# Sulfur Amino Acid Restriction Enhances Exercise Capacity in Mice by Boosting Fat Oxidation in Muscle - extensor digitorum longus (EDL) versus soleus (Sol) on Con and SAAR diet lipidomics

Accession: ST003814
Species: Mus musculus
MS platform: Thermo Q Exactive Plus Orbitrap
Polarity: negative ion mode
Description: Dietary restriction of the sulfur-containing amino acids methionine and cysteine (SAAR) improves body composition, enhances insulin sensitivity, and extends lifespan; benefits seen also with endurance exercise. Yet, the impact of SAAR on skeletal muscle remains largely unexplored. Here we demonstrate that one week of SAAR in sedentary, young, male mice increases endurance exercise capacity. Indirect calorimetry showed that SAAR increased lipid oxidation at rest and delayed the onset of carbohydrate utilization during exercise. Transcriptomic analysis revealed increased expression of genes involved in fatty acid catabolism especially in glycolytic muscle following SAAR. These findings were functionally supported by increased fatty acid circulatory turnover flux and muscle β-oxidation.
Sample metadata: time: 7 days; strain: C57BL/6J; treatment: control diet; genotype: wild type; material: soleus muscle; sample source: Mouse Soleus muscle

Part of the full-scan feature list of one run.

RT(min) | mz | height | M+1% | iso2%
7.62 | 229.181 | 4.8e5 | - | -
7.62 | 396.312 | 3.8e5 | - | -
7.62 | 281.212 | 3.7e5 | 19 | -
7.62 | 351.254 | 2.8e5 | - | -
7.62 | 412.344 | 2.8e5 | - | -
7.62 | 221.191 | 2.5e5 | - | -
7.62 | 538.336 | 2.4e5 | - | -
7.62 | 395.280 | 2.3e5 | - | -
7.62 | 352.322 | 2.0e5 | - | -
7.62 | 289.181 | 1.7e5 | - | -
7.62 | 357.208 | 1.6e5 | - | -
7.62 | 347.223 | 1.5e5 | - | -
7.62 | 398.218 | 1.3e5 | - | -
7.62 | 278.148 | 1.2e5 | - | -
7.62 | 367.168 | 1.2e5 | - | -
7.62 | 515.359 | 1.2e5 | - | -
7.62 | 415.212 | 1.2e5 | - | -
7.62 | 245.155 | 1.2e5 | - | -
7.62 | 222.077 | 1.1e5 | - | -
7.62 | 263.950 | 1.1e5 | - | -
7.62 | 460.292 | 1.1e5 | - | -
7.62 | 211.053 | 1.0e5 | - | -
7.64 | 397.296 | 6.3e5 | 25 | -
7.64 | 471.333 | 2.3e5 | - | -
7.64 | 303.161 | 2.0e5 | - | -
7.64 | 567.391 | 1.1e5 | - | -
7.64 | 402.359 | 1.0e5 | - | -
7.67 | 315.254 | 5.9e5 | 18 | -
7.67 | 315.161 | 5.7e5 | 22 | -
7.67 | 301.145 | 4.5e5 | - | -
7.67 | 270.208 | 3.7e5 | - | -
7.67 | 407.188 | 3.4e5 | - | -
7.67 | 285.186 | 1.7e5 | - | -
7.67 | 501.301 | 1.2e5 | - | -
7.67 | 447.289 | 1.0e5 | - | -
7.69 | 287.223 | 6.0e5 | 18 | -
7.69 | 429.334 | 5.3e5 | 21 | -
7.69 | 393.229 | 3.5e5 | 23 | -
7.69 | 476.038 | 1.8e5 | - | -
7.69 | 357.301 | 1.5e5 | - | -
7.69 | 241.217 | 1.5e5 | - | -
7.69 | 397.200 | 1.4e5 | - | -
7.69 | 544.350 | 1.1e5 | - | -
7.69 | 383.143 | 1.1e5 | - | -
7.71 | 496.064 | 7.9e5 | 23 | 92
7.71 | 272.231 | 7.3e5 | - | -
7.71 | 500.058 | 2.3e5 | - | -
7.71 | 231.175 | 2.2e5 | - | -
7.71 | 480.051 | 1.9e5 | - | -
7.71 | 513.380 | 1.8e5 | - | -
7.71 | 478.035 | 1.5e5 | - | -
7.71 | 451.151 | 1.3e5 | - | -
7.71 | 435.148 | 1.2e5 | - | -
7.71 | 526.315 | 1.2e5 | - | -
7.74 | 323.188 | 7.5e5 | 18 | -
7.74 | 220.147 | 5.5e5 | - | -
7.74 | 296.231 | 3.4e5 | - | -
7.74 | 497.349 | 2.6e5 | - | -
7.74 | 279.197 | 2.6e5 | - | -
7.74 | 478.054 | 1.9e5 | - | -
7.74 | 407.265 | 1.2e5 | - | -
7.74 | 597.401 | 1.0e5 | - | -
7.74 | 548.360 | 9.8e4 | - | -
7.76 | 355.204 | 3.7e5 | 30 | -
7.76 | 499.365 | 2.3e5 | - | -
7.76 | 511.254 | 1.0e5 | - | -
7.78 | 369.301 | 8.8e5 | 25 | -
7.78 | 365.270 | 7.5e5 | 28 | -
7.78 | 500.359 | 4.3e5 | 41 | -
7.78 | 239.067 | 2.1e5 | - | -
7.78 | 595.312 | 1.7e5 | - | -
7.78 | 319.218 | 1.6e5 | - | -
7.78 | 631.401 | 1.5e5 | - | -
7.78 | 492.033 | 1.4e5 | - | -
7.78 | 494.030 | 1.4e5 | - | -
7.78 | 649.412 | 1.3e5 | - | -
7.78 | 587.265 | 1.3e5 | - | -
7.78 | 633.414 | 1.2e5 | - | -
7.81 | 478.017 | 8.9e5 | 23 | -
7.81 | 611.434 | 3.9e5 | - | -
7.81 | 627.370 | 3.6e5 | 47 | -
7.81 | 371.139 | 2.8e5 | - | -
7.81 | 649.352 | 2.7e5 | - | -
7.81 | 481.353 | 2.7e5 | - | -
7.81 | 350.233 | 2.6e5 | - | -
7.81 | 472.027 | 2.1e5 | - | -
7.81 | 221.889 | 2.0e5 | - | -
7.81 | 567.297 | 1.9e5 | - | -
7.81 | 534.034 | 1.8e5 | - | -
7.81 | 219.892 | 1.8e5 | - | -
7.81 | 510.042 | 1.7e5 | - | -
7.81 | 322.239 | 1.6e5 | - | -
7.81 | 492.201 | 1.5e5 | - | -
7.81 | 443.338 | 1.5e5 | - | -
7.81 | 429.205 | 1.4e5 | - | -
7.81 | 487.144 | 1.3e5 | - | -
7.81 | 527.395 | 1.2e5 | - | -
7.81 | 553.375 | 1.2e5 | - | -
7.81 | 485.385 | 1.2e5 | - | -
7.81 | 382.305 | 1.1e5 | - | -
7.81 | 222.830 | 1.1e5 | - | -
7.81 | 532.350 | 1.0e5 | - | -
7.81 | 595.422 | 9.9e4 | - | -
7.83 | 411.312 | 7.4e5 | 27 | -
7.83 | 385.296 | 6.9e5 | 25 | -
7.83 | 285.244 | 5.6e5 | 16 | -
7.83 | 736.516 | 5.3e5 | 49 | -
7.83 | 379.248 | 5.2e5 | - | -
7.83 | 371.280 | 4.5e5 | - | -
7.83 | 469.354 | 3.5e5 | 32 | -
7.83 | 379.285 | 3.4e5 | - | -
7.83 | 291.197 | 3.2e5 | - | -
7.83 | 541.375 | 2.2e5 | - | -
7.83 | 511.364 | 2.1e5 | 42 | -
7.83 | 437.327 | 2.0e5 | - | -
7.83 | 409.169 | 1.8e5 | - | -
7.83 | 477.187 | 1.7e5 | - | -
7.83 | 398.158 | 1.5e5 | - | -
7.83 | 542.161 | 1.5e5 | - | -
7.83 | 557.321 | 1.4e5 | - | -
7.83 | 430.353 | 1.4e5 | - | -
7.83 | 361.238 | 1.3e5 | - | -
7.83 | 471.369 | 1.2e5 | - | -
7.83 | 768.543 | 1.0e5 | - | -
7.85 | 422.328 | 6.1e5 | 32 | -
7.85 | 506.048 | 5.5e5 | 24 | 96
7.85 | 303.197 | 4.4e5 | - | -
7.85 | 564.352 | 3.0e5 | 34 | -
7.85 | 438.359 | 2.8e5 | - | -
7.85 | 371.317 | 2.4e5 | - | -
7.85 | 306.216 | 2.3e5 | - | -
7.85 | 378.338 | 2.3e5 | - | -
7.88 | 530.349 | 5.2e5 | 43 | -
7.88 | 506.349 | 4.4e5 | 33 | -
7.88 | 427.210 | 3.0e5 | - | -
7.88 | 449.327 | 1.2e5 | - | -
7.88 | 537.379 | 1.1e5 | - | -
7.88 | 357.171 | 1.1e5 | - | -
7.88 | 488.038 | 9.9e4 | - | -
7.90 | 552.331 | 5.0e5 | 34 | -
7.90 | 381.232 | 4.9e5 | 29 | -
7.90 | 399.312 | 4.7e5 | 33 | -
7.90 | 329.161 | 1.7e5 | - | -
7.90 | 267.233 | 1.5e5 | - | -
7.90 | 555.391 | 1.4e5 | - | -
7.90 | 490.036 | 1.0e5 | - | -
7.92 | 553.281 | 2.8e5 | 37 | -
7.92 | 469.284 | 2.1e5 | - | -
7.92 | 543.317 | 1.8e5 | - | -
7.92 | 513.310 | 1.4e5 | - | -
7.92 | 255.176 | 9.9e4 | - | -
7.95 | 349.238 | 4.4e5 | 24 | -
7.95 | 425.258 | 3.9e5 | 23 | -
7.95 | 421.205 | 1.9e5 | - | -
7.95 | 311.143 | 1.7e5 | - | -
7.95 | 236.988 | 1.6e5 | - | -
7.95 | 701.391 | 1.3e5 | - | -
7.97 | 555.322 | 5.9e5 | 31 | -
7.97 | 329.212 | 2.8e5 | - | -
7.97 | 261.150 | 2.2e5 | - | -
7.97 | 383.317 | 1.7e5 | - | -
7.97 | 403.262 | 1.6e5 | - | -
7.97 | 531.274 | 1.4e5 | - | -
7.97 | 634.443 | 1.4e5 | - | -
7.97 | 393.265 | 1.3e5 | - | -
7.97 | 457.354 | 1.2e5 | - | -
7.97 | 449.290 | 1.2e5 | - | -
7.99 | 313.275 | 7.3e5 | 22 | -
7.99 | 293.212 | 6.1e5 | 24 | -
7.99 | 483.369 | 2.9e5 | 33 | -
7.99 | 584.272 | 2.0e5 | - | -
7.99 | 242.184 | 1.6e5 | - | -
7.99 | 495.369 | 1.6e5 | - | -
7.99 | 581.298 | 1.5e5 | - | -
7.99 | 569.406 | 1.4e5 | - | -
7.99 | 558.293 | 1.0e5 | - | -
8.02 | 455.338 | 7.8e5 | 29 | -
8.02 | 451.343 | 3.3e5 | - | -
8.02 | 703.407 | 3.0e5 | 40 | -
8.02 | 476.338 | 3.0e5 | 32 | -
8.02 | 452.294 | 1.4e5 | - | -
8.02 | 431.293 | 1.3e5 | - | -
8.02 | 607.423 | 1.1e5 | - | -
8.02 | 749.412 | 1.0e5 | - | -
8.02 | 343.285 | 9.9e4 | - | -
8.04 | 398.327 | 9.0e5 | 23 | -
8.04 | 414.359 | 6.8e5 | 28 | -
8.04 | 540.351 | 5.8e5 | 29 | -
8.04 | 343.170 | 5.7e5 | 26 | -
8.04 | 354.338 | 3.5e5 | 31 | -
8.04 | 708.350 | 2.3e5 | 40 | -
8.04 | 552.309 | 1.7e5 | - | -
8.04 | 857.685 | 1.3e5 | - | -
8.04 | 615.297 | 1.2e5 | - | -
8.04 | 437.255 | 1.1e5 | - | -
8.04 | 622.356 | 1.0e5 | - | -
8.06 | 341.213 | 6.7e5 | 25 | -
8.06 | 329.249 | 3.9e5 | 22 | -
8.06 | 385.260 | 3.4e5 | 23 | -
8.06 | 532.365 | 2.4e5 | 38 | -
